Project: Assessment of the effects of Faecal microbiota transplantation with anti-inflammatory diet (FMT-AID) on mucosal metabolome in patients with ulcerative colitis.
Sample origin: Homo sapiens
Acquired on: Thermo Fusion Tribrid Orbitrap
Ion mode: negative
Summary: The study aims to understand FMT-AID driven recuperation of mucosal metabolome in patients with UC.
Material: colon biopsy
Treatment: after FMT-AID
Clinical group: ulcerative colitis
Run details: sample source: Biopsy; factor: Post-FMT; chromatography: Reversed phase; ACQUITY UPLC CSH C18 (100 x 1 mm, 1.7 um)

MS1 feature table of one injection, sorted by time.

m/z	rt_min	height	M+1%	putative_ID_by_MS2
437.2910	10.64	1.2e6	26	C25H41O6-
321.2437	10.64	8.9e5	21
391.2855	10.64	8.5e5	25	C24H39O4-
345.2436	10.64	7.1e5	23	C22H33O3-
459.2730	10.64	1.1e5	-
100.9335	10.70	1.1e6	-
115.9206	10.70	1.1e6	-
538.3152	10.70	2.4e5	28
524.2785	10.76	2.1e6	29	LPE 22:6, C27H44NO7P [M-H]-
476.2784	10.76	2.0e6	25	LPE 18:2, C23H44NO7P [M-H]-
383.1385	10.76	3.1e5	-
243.1967	10.76	1.1e5	-
500.2785	10.79	7.2e6	28
568.2659	10.79	1.3e5	30
339.2000	10.82	1.4e6	21	C19H31O3S-
130.9440	10.82	1.2e6	-
311.1688	10.85	3.1e6	18	C17H27O3S-
325.1844	10.85	3.1e6	-	C18H29O3S-
464.3148	10.85	7.7e5	25	C23H47NO6P-
347.2593	10.85	7.1e5	22
297.2437	10.85	3.6e5	20
323.2594	10.85	2.9e5	22
564.3308	10.88	1.1e6	29	LPC 18:2, C26H50NO7P [M+HCOO]-
299.2593	10.88	9.3e5	19
588.3308	10.88	6.2e5	29	LPC 20:4, C28H50NO7P [M+HCOO]-
711.4231	10.88	1.6e5	44
329.2487	10.88	1.3e5	24
526.2940	10.94	2.1e6	29	LPE 22:5, C27H46NO7P [M-H]-
295.2280	10.94	1.2e5	22
91.0035	10.97	4.0e6	-
249.1497	11.00	8.3e5	16	C15H21O3-
502.2941	11.00	5.8e5	26	LPE 20:3, C25H46NO7P [M-H]-
91.0035	11.03	4.3e6	-
582.5105	11.03	3.5e5	39	C35H68NO5-
466.3304	11.03	1.2e5	26
608.3185	11.09	1.1e5	31
540.3309	11.12	4.5e6	28
91.0035	11.12	3.9e6	0
747.5664	11.12	1.6e5	45
590.3467	11.12	1.2e5	38	LPC 20:3, C28H52NO7P [M+HCOO]-
452.2784	11.15	1.9e6	23	LPE 16:0, C21H44NO7P [M-H]-
271.2281	11.15	1.8e5	17	C16H31O3-
115.9205	11.18	1.3e6	-
495.3093	11.18	2.9e5	25
91.0035	11.21	4.0e6	-
333.2565	11.21	1.3e6	19	C18H38O3P-
281.2488	11.21	1.3e5	19
419.2570	11.21	1.2e5	-
529.2810	11.21	1.1e5	37
485.2827	11.21	1.1e5	-
528.3097	11.27	9.1e5	28	LPE 22:4, C27H48NO7P [M-H]-
695.4280	11.30	1.9e6	45	Antioxidant 697, C40H60N2O8 [M-H]-
566.3465	11.30	1.2e6	27	LPC 18:1, C26H52NO7P [M+HCOO]-
750.5452	11.30	1.4e5	42	C43H78NO7P [M-H]-
731.4049	11.30	1.1e5	41
478.2941	11.33	3.3e6	26	LPE 18:1, C23H46NO7P [M-H]-
513.2753	11.33	2.3e5	27	C23H47O8P2-
403.3067	11.33	1.9e5	22
393.2779	11.33	1.2e5	25
130.9440	11.36	1.5e6	-
693.4124	11.36	3.8e5	41	C40H57N2O8-
297.2437	11.36	1.7e5	16
275.1689	11.36	1.1e5	-	C14H27O3S-
91.0035	11.41	3.7e6	-
271.2280	11.44	3.4e5	18	C16H31O3-
436.2835	11.47	2.0e6	23	C21H43NO6P-
297.1531	11.47	1.2e6	-	C16H25O3S-
209.0948	11.47	2.0e5	10	C8H18O4P-
100.9335	11.50	1.2e6	-
301.2175	11.50	1.1e6	21
265.1481	11.50	8.1e5	13	C12H26O4S [M-H]-
326.1878	11.50	5.9e5	-
419.3016	11.50	1.9e5	25
417.2413	11.50	1.8e5	-
327.1802	11.50	1.4e5	-
466.2940	11.50	1.2e5	28	LPE 17:0, C22H46NO7P [M-H]-
473.2828	11.50	1.1e5	-
327.2542	11.53	2.4e5	20	C19H35O4-
592.3623	11.53	1.3e5	34	LPC 20:2, C28H54NO7P [M+HCOO]-
504.3098	11.56	1.6e5	27	LPE 20:2, C25H48NO7P [M-H]-
100.9334	11.62	1.3e6	-
438.2992	11.62	1.2e5	25
582.5105	11.65	4.8e5	38	C35H68NO5-
298.1565	11.65	2.1e5	-
804.5769	11.65	1.7e5	45
584.5270	11.65	1.4e5	41
391.2257	11.65	1.3e5	-
722.5136	11.65	1.1e5	48	C41H74NO7P [M-H]-
580.4950	11.65	1.0e5	38
462.2991	11.68	6.2e5	25	C23H46NO6P [M-H]-
112.9855	11.71	1.0e6	-
116.9284	11.71	9.4e5	-
480.3097	11.74	1.9e5	28
115.9206	11.77	1.5e6	-
524.2994	11.77	4.1e5	-	LPS 18:0, C24H48NO9P [M-H]-
146.9232	11.77	1.1e5	-
619.2893	11.77	1.1e5	36	LPI 20:4, C29H49O12P [M-H]-
91.0035	11.80	4.2e6	-
100.9334	11.80	2.2e6	-
192.9288	11.83	2.0e5	-
599.3206	11.83	1.7e5	35	LPI 18:0, C27H53O12P [M-H]-
304.9142	11.86	2.1e5	6
116.9283	11.89	1.5e6	-
99.9256	11.92	1.6e5	-
115.9205	11.95	2.4e6	-
132.9233	11.95	4.8e5	-
101.9336	11.95	3.0e5	5
116.9207	11.95	2.7e5	8
130.9440	11.98	2.7e6	1
100.9334	11.98	2.4e6	-
131.9442	11.98	3.2e5	7
180.8620	11.98	1.7e5	6
128.9496	11.98	1.3e5	-
178.8650	11.98	1.3e5	-
136.8720	11.98	1.3e5	-
98.9390	11.98	1.1e5	-
116.9283	12.01	1.7e6	-
170.8332	12.01	2.9e5	5
168.8362	12.01	2.0e5	-
130.9440	12.07	2.6e6	-
112.9855	12.07	1.5e6	-
113.9261	12.07	1.2e5	-
378.9185	12.10	1.4e5	-
115.9205	12.16	2.2e6	-
232.0594	12.16	2.8e5	21
215.9218	12.16	1.2e5	-
91.0035	12.19	4.5e6	-
91.0035	12.22	4.6e6	-
112.9855	12.25	1.4e6	-
116.9283	12.33	1.7e6	-
110.9756	12.33	1.6e5	-
102.9566	12.42	1.8e5	-
164.9272	12.42	1.7e5	-
221.9469	12.54	3.7e5	4
91.0035	12.57	5.0e6	-
116.9284	12.63	1.7e6	-
112.9855	12.63	1.2e6	-
91.0035	12.66	5.2e6	-
89.0243	12.72	1.1e6	-
134.8945	12.75	1.2e5	-
91.0035	12.84	5.1e6	-
116.9284	12.87	1.6e6	-
89.0242	12.99	1.4e6	-
91.0035	13.07	5.2e6	-
116.9284	13.19	1.3e6	-
91.0035	13.25	5.1e6	-
91.0035	13.35	5.2e6	-
91.0035	13.52	5.2e6	-
112.9855	13.52	1.1e6	-
91.0035	13.67	5.3e6	-
89.0243	13.73	1.5e6	-	C3H5O3-
91.0035	13.88	4.8e6	-
